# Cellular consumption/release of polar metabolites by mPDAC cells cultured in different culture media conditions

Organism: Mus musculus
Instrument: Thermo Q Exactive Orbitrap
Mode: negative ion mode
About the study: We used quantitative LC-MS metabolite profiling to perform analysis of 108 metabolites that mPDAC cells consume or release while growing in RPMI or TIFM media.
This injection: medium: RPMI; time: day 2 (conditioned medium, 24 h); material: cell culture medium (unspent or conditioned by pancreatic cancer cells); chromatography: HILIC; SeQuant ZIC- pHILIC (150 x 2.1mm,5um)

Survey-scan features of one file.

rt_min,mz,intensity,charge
5.92,233.926,2.5e4,-
5.92,233.976,2.5e4,-
5.92,234.923,2.0e4,-
5.94,254.884,1.2e5,-
5.94,162.031,3.2e4,-
5.94,149.065,2.3e4,-
5.94,145.993,2.1e4,-
5.96,188.094,4.9e4,-
5.96,335.905,3.0e4,-
5.96,314.016,2.4e4,-
5.96,638.022,2.4e4,-
5.96,474.846,2.0e4,-
5.98,154.949,9.2e4,-
5.98,358.883,3.4e4,-
5.98,248.082,2.4e4,-
5.98,83.612,2.1e4,-
6.00,94.985,2.9e4,-
6.00,116.036,2.0e4,-
6.04,156.965,7.4e4,-
6.04,217.113,4.7e4,-
6.04,205.073,2.8e4,-
6.04,137.025,2.4e4,-
6.05,273.987,1.2e5,-
6.05,269.981,9.4e4,-
6.05,228.934,5.4e4,-
6.05,423.993,4.3e4,-
6.05,290.896,3.9e4,-
6.05,98.026,3.0e4,-
6.07,291.998,1.7e5,-
6.07,444.944,1.0e5,1
6.07,289.988,6.7e4,-
6.07,160.063,5.0e4,-
6.07,305.055,3.0e4,-
6.07,250.850,2.7e4,-
6.07,214.071,2.5e4,-
6.07,274.987,2.2e4,-
6.09,287.992,1.3e5,-
6.09,369.976,1.1e5,-
6.09,348.956,8.7e4,-
6.09,166.083,7.7e4,-
